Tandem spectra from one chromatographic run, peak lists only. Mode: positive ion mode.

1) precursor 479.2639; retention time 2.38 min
442.1309 39
347.1230 41
319.1284 47
301.1004 90
285.1022 39
281.1417 90
281.1001 120
280.1071 34
279.1542 37
267.1380 85
267.0549 36
263.0675 34
262.0895 50
261.0952 46
258.0855 37
252.1122 108
252.0394 45
252.0242 35
251.1253 999
242.1423 36
241.1309 95
239.0959 36
235.0935 33
235.0752 41
233.0791 121
228.0936 40
225.0723 40
224.0751 51
215.0639 35
197.0726 52
189.1287 52
185.0807 179
183.0480 37
181.0569 36
177.0505 109
151.0412 50

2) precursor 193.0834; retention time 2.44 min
193.0825 999
189.1373 23
175.1183 63
175.0806 61
166.0454 62
153.0958 27
145.0136 56
122.0894 18
115.0598 78

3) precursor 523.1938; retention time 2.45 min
521.2007 54
454.9306 80
409.1711 56
409.1123 53
391.1725 63
375.0546 72
351.2875 70
345.1643 68
340.0693 63
339.2126 71
339.1106 56
337.2191 90
337.1049 999
324.1693 72
321.2365 53
293.0968 58
288.1550 64
285.1680 63
284.0318 62
283.1470 215
283.1166 81
279.0815 58
266.1151 64
260.7182 68
260.0949 54
249.1889 51
234.0948 57
229.0816 102
209.0975 57
209.0643 59
205.0856 80
177.0255 62
162.0336 58
157.0948 95
155.0667 66
140.0415 59

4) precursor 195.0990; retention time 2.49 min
195.0992 999
189.0474 68
167.0744 53

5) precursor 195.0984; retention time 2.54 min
195.1003 999
183.0223 80
182.0882 26
177.0856 133
163.0779 66
107.0018 26
105.0293 66
99.0414 61

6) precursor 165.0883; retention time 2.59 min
165.0922 999
150.0311 78
147.0425 45
144.1495 82
105.0345 96
99.0502 82

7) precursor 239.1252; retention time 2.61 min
239.1240 999
235.0238 32
234.0459 43
233.0782 52
223.2107 40
223.1639 38
223.1281 83
223.0694 38
222.1273 39
221.0908 20
220.1024 28
216.0267 36
205.1210 91
205.0451 46
203.0745 54
193.1098 38
187.1136 42
180.0683 56
179.0991 48
179.0739 157
177.1709 47
177.0981 45
175.1100 51
171.0248 53
165.0625 19
163.0719 424
159.0757 47
157.0540 22
139.0292 43
117.0833 70
115.0672 41
109.0900 53
106.0153 18
105.0355 66

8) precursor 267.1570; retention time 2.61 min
267.1558 999
265.1422 44
265.0253 25
264.8529 15
263.0756 23
263.0306 22
251.1952 18
250.1059 27
249.1511 49
249.1096 114
248.0884 17
247.0862 18
245.0472 18
232.1418 23
231.1256 86
214.1338 16
213.1092 62
187.0808 14
179.0395 20
178.0841 18
175.0781 19
167.1009 18
167.0767 17
163.1489 23
161.1050 15
159.0800 14
159.0342 24
157.0852 46
137.0608 19
132.0967 26
125.0618 21
109.0583 20
105.0358 28
99.0735 16
95.0810 25
81.0699 16

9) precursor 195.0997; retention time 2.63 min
195.0988 999
179.2234 78
176.1029 20
158.0566 53
154.0804 80
151.0909 60
149.1011 61
112.1005 39
107.0693 62
105.0689 39
95.0860 60
87.0449 62

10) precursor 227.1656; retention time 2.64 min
225.1488 116
218.0700 209
211.1004 80
211.0698 173
210.1207 163
209.1524 999
209.1255 295
209.1017 176
208.1078 173
197.0779 37
194.0938 226
193.1279 202
191.1220 143
186.9539 90
185.8742 60
181.0495 189
173.0992 193
173.0508 123
171.1176 173
169.0304 136
167.0694 156
166.1363 249
153.0957 385
151.0886 113
149.0492 176
144.1087 149
142.0836 149
133.1002 202
129.0213 183
128.0755 193
123.0809 345
121.0546 179
105.0359 365
105.0066 146
100.9338 149
99.0406 56

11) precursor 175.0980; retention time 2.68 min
157.0809 970
156.0999 558
147.1174 456
147.0016 896
133.1033 646
121.0152 940
97.9899 999
93.0661 632

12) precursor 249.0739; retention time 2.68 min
249.0743 999
235.0902 35
233.0751 117
233.0320 29
227.1066 64
227.0280 73
219.0447 44
218.9462 37
217.1701 9
215.0352 43
214.9860 31
213.1060 30
209.1151 44
207.0687 35
201.1505 47
197.1554 46
195.1382 53
191.1068 44
177.0410 10
174.0878 42
171.0989 43
167.1082 39
163.0320 36
157.0882 45
138.1353 15

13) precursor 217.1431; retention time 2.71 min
217.1419 999
215.0222 496
205.0745 325
201.1087 240
189.1104 403
181.0737 333
177.1676 263
175.1081 519
169.1157 341
160.1031 395
155.0656 534
152.1147 294
145.9574 480
134.1354 139
125.1047 302
111.0847 542
106.0414 139
97.0678 395
96.0941 565
91.0590 325

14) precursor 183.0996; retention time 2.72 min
183.0985 999
167.1062 112
166.1238 33
166.0995 28
165.1346 31
165.0921 45
159.9704 41
155.0682 42
154.0917 31
154.0719 16
141.9585 24
141.0860 25
136.0668 55
131.9684 26
127.0755 29
123.1158 40
123.0754 18
121.0368 17
113.9625 18
109.0901 24
109.0646 25
105.0659 40
104.9265 20
96.0881 27
95.0853 19
93.0549 23

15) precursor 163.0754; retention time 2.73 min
163.0714 999
158.8960 31
135.1198 81
135.0558 69
131.0515 175
126.1020 82
106.0426 82
105.1389 22
105.0694 110
105.0357 598
105.0012 74

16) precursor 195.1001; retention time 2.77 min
195.0991 999
178.1344 121
178.0642 48
177.0460 35
167.0882 110
163.0451 60
155.9713 97
137.0934 37
123.1169 103
107.0908 97
105.0362 240

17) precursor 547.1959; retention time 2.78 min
545.2128 61
545.1791 68
545.1390 36
477.1465 20
424.1428 33
379.1172 21
365.1295 29
357.1666 19
351.0778 22
341.1406 26
339.1895 25
339.1041 35
338.1148 179
338.0094 21
337.1015 999
335.2595 19
335.1673 20
323.6690 21
323.1468 50
319.2241 19
309.1780 25
305.1386 37
305.0991 21
305.0764 23
303.1241 27
291.0997 28
287.0835 25
273.0186 22
261.1137 43
259.1166 19
234.0842 35
234.0421 22
233.0731 141
215.0592 26
183.0660 34
112.0790 20

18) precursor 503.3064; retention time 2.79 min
483.2251 85
478.1355 81
415.2514 252
395.1364 81
371.2171 88
371.0486 78
368.1739 79
354.2227 84
352.1341 79
337.1139 98
328.2132 98
299.0901 89
295.1565 94
291.1217 81
283.1761 258
267.1555 582
265.0905 87
263.1612 100
262.1110 98
261.1161 229
251.1265 79
227.1275 92
223.1627 92
221.1423 242
219.0001 92
195.1188 79
181.0922 107
177.1128 999
177.0467 88
176.9145 97
167.0642 76
162.0634 103
134.0981 128
133.0853 903
133.0360 78
89.0552 273

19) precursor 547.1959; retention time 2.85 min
547.2036 30
545.2041 87
545.1727 53
508.9889 38
384.1367 31
365.1217 36
346.1283 39
338.1104 214
338.0719 52
338.0296 32
337.2158 32
337.0985 999
337.0242 61
336.9975 32
335.1587 30
323.1481 36
307.1541 61
293.1377 35
277.0966 34
269.1384 35
265.1363 84
263.1031 45
257.0768 31
251.0666 32
249.1027 50
247.1280 33
247.0950 65
234.0739 43
233.0784 190
211.0546 29
176.9798 32
163.0757 36
156.1073 42
149.0673 29
133.0805 32
101.0634 43

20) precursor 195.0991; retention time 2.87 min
195.0963 999
187.0368 246
177.1559 150
117.0387 163

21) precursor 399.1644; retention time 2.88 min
397.2149 82
397.1855 108
383.1313 77
382.2249 81
381.1407 82
380.1882 164
323.1777 79
322.6636 151
294.9108 87
277.1083 82
269.1279 81
267.1527 130
261.0353 89
259.1176 84
252.1403 130
251.1248 999
251.0847 139
251.0225 89
238.1801 100
234.1322 82
234.0818 81
233.1183 417
233.0856 184
221.1529 200
221.1135 155
207.0951 87
206.0879 100
181.1099 113
181.0552 81
171.0626 84
158.0707 93
157.0246 90
155.1089 111
149.0409 103
107.0868 77
85.0137 142

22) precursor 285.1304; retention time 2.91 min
285.1312 999
283.1523 92
283.1291 98
267.2041 46
267.1559 87
267.1236 42
265.2580 74
265.1423 135
251.1781 50
251.1439 44
249.1876 44
249.1481 45
249.0629 42
248.2426 52
247.2490 75
247.1233 49
231.0835 49
213.1082 52
211.0989 87
209.1200 42
207.0774 69
201.0752 42
191.1779 53
182.1173 48
181.1600 70
169.1044 57
167.1416 61
151.0556 48
135.1134 71
131.0694 52
123.0480 56
123.0229 49
115.0709 42
110.1119 52
109.0668 50
83.0489 59

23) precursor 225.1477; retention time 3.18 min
225.1457 999
217.0663 21
210.0360 21
209.1590 42
209.1212 116
208.1417 78
208.1006 26
207.1386 204
206.0700 20
199.0121 21
191.1084 49
191.0806 31
181.1226 63
173.1030 21
169.1184 22
168.1006 20
167.0918 18
163.1078 25
161.1352 23
155.0851 18
151.0802 29
149.0694 21
137.1028 26
137.0875 21
133.0968 26
129.0710 27
125.0785 25
124.1049 38
123.1124 37
123.0712 22
121.0978 23
111.9775 32
111.0406 19
101.0599 28
99.0477 24
91.0276 28

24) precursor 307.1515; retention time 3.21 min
307.1500 999
305.2341 60
305.2063 48
305.1463 44
305.1194 38
301.1081 56
297.1146 31
295.1031 55
293.1649 36
291.1894 66
289.1827 42
289.1347 58
283.0710 67
273.0986 52
268.0636 57
263.0733 46
261.0717 43
258.0764 58
255.0222 73
246.1413 57
245.0471 51
243.0526 62
219.0971 64
203.0550 35
201.1283 88
199.0676 38
185.1369 57
179.0700 67
177.0713 57
173.0573 52
171.0986 56
163.1449 77
163.0778 37
159.0870 56
118.0682 74

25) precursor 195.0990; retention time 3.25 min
179.0980 580
167.1015 931
154.0715 432
153.0828 729
150.0837 769
140.0009 486
135.0788 634
131.0881 999
109.1006 540
93.0684 742

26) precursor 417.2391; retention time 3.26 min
417.2332 108
415.2607 120
401.1540 108
376.1992 158
375.2007 131
353.9687 110
312.1202 98
284.1568 96
283.1797 120
265.1167 96
261.1311 220
256.1675 110
255.0834 95
254.1266 125
249.0323 96
240.1152 108
234.0895 120
233.0823 257
232.1230 108
210.1181 178
209.1093 218
208.1246 114
205.0202 128
188.0986 107
177.1097 507
175.0973 111
173.0393 101
166.0903 176
135.0955 98
133.0891 999
115.0536 105
105.0362 229
89.0585 543
89.0205 116

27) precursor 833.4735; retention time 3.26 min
833.4719 999
831.2073 7
830.5005 15
829.5281 7
813.5262 8
775.1308 6
769.4233 6
675.9664 7
674.2236 6
645.3671 6
627.1277 6
623.1760 6
621.1983 10
621.1473 6
605.3602 8
603.2129 7
508.1065 6
455.2559 6
451.2600 5
448.9820 6
447.1438 7
441.2664 6
417.6820 6
399.1864 6
349.1290 5
333.1840 6
310.2034 10
303.1667 7
302.0783 7
290.9925 6
289.1191 6
284.1071 7
263.1615 9
181.0493 7
171.1138 8
151.0363 5

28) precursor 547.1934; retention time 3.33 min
339.1003 31
338.1077 195
337.2036 15
337.1625 20
337.1037 999
335.1656 17
234.0850 11
233.0778 143

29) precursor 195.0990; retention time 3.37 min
195.0956 999
177.1146 65
177.0946 38
149.1372 39
127.1182 35
109.0998 30
95.0727 32
93.0547 22

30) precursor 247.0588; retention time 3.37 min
247.0577 999
245.1164 41
239.0097 41
229.0783 45
228.1436 46
221.0660 46
216.0717 16
215.0162 79
211.1765 161
206.0095 76
204.1368 50
191.1162 47
190.0838 44
189.1124 64
189.0743 37
187.0713 34
173.0998 55
172.0990 48
171.1078 61
165.1140 33
160.9646 51
149.0611 88
149.0314 73
126.1022 71
125.0910 53
124.0863 55
109.1066 51
105.0344 92
95.0653 37

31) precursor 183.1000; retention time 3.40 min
183.0983 999
168.0636 73
166.0978 152
165.1429 118
165.0834 169
159.9551 128
155.0778 133
139.0704 96
137.0974 139
126.0179 124
123.0862 90
119.0850 107
113.0606 109
109.1038 139
105.0641 182
105.0386 120
96.0874 107
95.0889 169
90.9481 124

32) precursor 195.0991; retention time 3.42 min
195.0961 999
179.0672 59
168.1259 21
161.8920 25
154.1241 54
129.0629 102
123.0774 90
107.0778 59
101.0592 78
99.0865 90
89.0566 76
88.9835 48

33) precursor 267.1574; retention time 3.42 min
267.1558 999
265.2447 28
265.1393 84
265.0924 34
251.1596 29
250.1456 50
250.1172 30
249.1455 84
249.1129 31
233.2245 27
233.1615 30
228.0775 24
217.0874 21
215.0148 25
213.1326 35
210.0964 23
207.1257 23
204.0825 22
197.0189 21
193.0172 23
192.1801 25
192.1136 20
191.1091 43
185.0803 24
183.1681 19
165.0301 31
163.1135 35
161.1339 34
155.0725 30
155.0534 23
154.1198 39
149.0421 35
147.1120 30
121.0930 35
114.0665 28
109.0882 25

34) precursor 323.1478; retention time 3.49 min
323.1454 999
321.1760 142
321.1468 99
307.1468 47
305.1997 62
305.1603 63
289.0145 47
283.2648 81
281.0861 68
273.1538 42
271.0912 45
264.0905 41
262.9344 43
253.9716 50
242.1039 59
237.1696 49
237.1014 52
235.1011 47
234.1329 54
228.0778 88
227.0969 48
220.1384 45
213.0036 45
209.1176 142
203.1449 50
201.1261 46
195.1784 85
193.0785 60
181.0834 61
177.1033 42
177.0582 42
165.1247 49
165.0900 49
163.0660 53
149.0933 46
121.1073 67

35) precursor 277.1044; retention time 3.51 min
277.1057 999
275.1227 43
267.0435 36
261.1099 59
260.1542 60
260.1263 49
259.2385 32
256.1828 48
253.9535 37
243.1458 36
241.0801 40
240.0586 46
235.0930 44
221.0201 23
215.0169 51
209.1579 58
209.0955 79
207.1313 48
205.1064 30
201.0263 69
196.1826 35
195.0476 39
188.0949 48
173.0503 42
153.0618 65
152.0816 60
137.0989 55
137.0701 50
133.1011 87
127.0678 67
125.0123 48
105.0324 71
93.0692 52

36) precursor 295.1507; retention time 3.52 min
295.1507 999
293.1678 190
293.1146 59
285.1593 55
279.1510 107
277.2137 56
277.1755 100
267.0896 158
261.1479 84
261.0825 63
259.2064 77
259.0719 128
239.0745 61
237.2197 127
233.0622 56
221.0865 66
215.0284 77
203.1048 73
199.1312 74
198.9968 63
198.1416 66
195.1093 74
189.1040 54
182.1803 56
181.0915 85
177.1671 66
172.1359 74
163.0773 72
160.9934 65
151.1157 69
135.0761 72
111.0834 117
105.0726 102
99.0487 55
93.9071 59
84.0455 87

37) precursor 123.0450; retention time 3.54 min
123.0458 999
105.0733 229
79.0361 141

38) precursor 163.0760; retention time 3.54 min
145.0704 173
105.0342 999
105.0120 352

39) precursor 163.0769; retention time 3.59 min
117.0721 195
107.0720 379
106.0356 181
105.0312 999
101.0995 149
89.0287 198

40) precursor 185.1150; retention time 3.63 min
185.1145 999
181.1382 78
167.1458 57
166.1331 96
163.1180 192
159.9716 96
130.1280 81
123.0858 59
122.0223 61
121.1028 86
117.0723 70
111.0357 92
106.0323 92
101.0238 93
85.0258 65

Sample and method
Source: Homo sapiens
Instrument: maXis
Material: skin swab
Method: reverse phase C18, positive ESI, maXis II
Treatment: decomposition of donor body outdoors
Clinical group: deceased
Extract: 80% methanol
Data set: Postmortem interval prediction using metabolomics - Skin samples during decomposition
